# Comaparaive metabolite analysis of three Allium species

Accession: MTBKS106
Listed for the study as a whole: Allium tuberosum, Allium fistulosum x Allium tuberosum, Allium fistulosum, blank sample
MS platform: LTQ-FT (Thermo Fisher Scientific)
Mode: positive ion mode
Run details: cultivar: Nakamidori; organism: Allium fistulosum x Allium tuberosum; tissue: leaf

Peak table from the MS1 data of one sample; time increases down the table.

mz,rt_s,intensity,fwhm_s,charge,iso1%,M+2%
223.064,2030,5.0e4,32,-,-,-
1046.298,2030,1.7e4,19,-,-,-
534.045,2030,1.7e4,16,-,-,-
325.042,2032,7.2e4,8,-,-,-
847.846,2032,3.9e4,13,-,-,-
1394.432,2032,2.4e4,20,3,265,-
1395.043,2032,2.2e4,14,-,-,-
778.538,2032,2.0e4,29,-,-,-
378.043,2032,1.6e4,14,-,-,-
559.215,2033,9.5e4,14,-,-,-
242.074,2033,5.0e4,8,-,-,-
1059.557,2033,3.0e4,17,-,-,-
760.296,2033,2.7e4,8,-,-,-
580.218,2035,6.6e4,9,1,32,-
933.316,2035,3.7e4,13,1,56,-
342.068,2035,3.7e4,9,-,-,-
818.915,2035,2.1e4,28,-,-,-
331.267,2036,5.7e4,9,-,-,-
1060.308,2036,3.8e4,19,-,-,-
382.029,2036,2.1e4,35,-,-,-
242.077,2036,1.4e4,13,-,-,-
316.278,2036,1.4e4,11,-,-,-
316.287,2038,3.5e4,9,-,-,-
142.097,2039,3.1e4,16,-,-,-
314.269,2042,2.6e4,10,-,-,-
714.552,2042,2.4e4,31,-,-,-
505.099,2044,3.7e4,71,-,-,-
1056.841,2046,2.2e4,9,-,-,-
1495.672,2046,2.1e4,19,-,-,-
1139.653,2047,1.5e4,18,-,-,-
818.412,2049,1.7e4,32,-,-,-
264.090,2051,4.6e4,16,-,-,-
359.751,2051,2.4e4,13,-,-,-
282.103,2051,2.0e4,32,-,-,-
378.039,2053,3.6e4,26,-,-,-
578.311,2053,2.4e4,33,2,88,-
810.343,2053,2.1e4,26,-,-,-
380.023,2053,1.3e4,48,-,-,-
539.619,2055,2.3e4,13,-,-,-
415.018,2057,2.2e4,38,-,-,-
537.150,2059,3.6e4,31,-,-,-
633.978,2059,1.7e4,29,-,-,-
579.118,2060,2.8e4,39,-,-,-
811.377,2060,1.9e4,16,-,-,-
534.053,2062,7.8e4,201,-,-,-
390.111,2064,4.1e4,119,-,-,-
541.282,2064,1.9e4,8,-,-,-
377.041,2065,6.9e4,148,-,-,-
382.029,2065,2.1e4,20,-,-,-
554.176,2065,1.7e4,34,-,-,-
463.131,2070,7.5e4,153,-,-,-
242.074,2070,5.4e4,94,-,-,-
821.036,2071,8.8e4,16,1,58,-
243.071,2071,5.4e4,16,-,-,-
142.097,2071,2.9e4,20,-,-,-
376.032,2071,2.6e4,34,-,-,-
821.219,2071,2.6e4,15,-,-,-
1101.665,2071,2.0e4,18,-,-,-
198.185,2071,2.0e4,10,-,-,-
283.104,2071,1.9e4,112,-,-,-
389.116,2071,1.9e4,16,-,-,-
1026.236,2071,1.6e4,19,-,-,-
1012.563,2073,8.4e4,21,-,-,-
378.039,2073,4.0e4,28,-,-,-
810.884,2073,3.0e4,12,-,-,-
480.157,2073,2.5e4,122,-,-,-
821.621,2073,2.2e4,19,-,-,-
1352.424,2073,2.1e4,19,-,-,-
1350.187,2073,1.8e4,18,-,-,-
610.066,2073,1.5e4,16,-,-,-
333.286,2073,1.4e4,8,-,-,-
1026.044,2075,1.1e5,16,-,-,-
283.100,2075,2.8e4,9,-,-,-
821.393,2075,1.5e4,18,-,-,-
317.090,2077,5.0e4,60,-,-,-
1350.804,2077,4.5e4,24,-,-,-
1026.516,2077,4.0e4,12,2,79,-
1349.696,2077,3.5e4,25,3,238,-
821.421,2077,3.5e4,16,-,-,-
1012.787,2077,3.3e4,21,-,-,-
559.216,2077,2.9e4,15,-,-,-
933.318,2077,2.3e4,11,-,-,-
1350.857,2077,1.6e4,33,2,187,-
821.837,2078,8.9e4,22,-,-,-
1350.133,2078,4.5e4,21,1,81,-
249.206,2078,3.6e4,56,-,-,-
1350.522,2078,2.0e4,24,-,-,-
1026.575,2078,1.7e4,19,-,-,-
1026.266,2080,3.0e4,22,-,-,-
1368.725,2080,2.7e4,16,-,-,-
1351.473,2080,1.9e4,16,-,-,-
1352.088,2081,4.9e4,21,-,-,-
1027.544,2081,3.6e4,11,-,-,-
1013.091,2081,2.3e4,16,-,-,-
611.168,2081,1.9e4,18,-,-,-
378.044,2081,1.4e4,15,-,-,-
243.071,2083,5.2e4,14,-,-,-
1013.289,2083,3.1e4,19,-,-,-
740.522,2083,2.0e4,35,-,-,-
656.315,2085,4.1e4,9,-,-,-
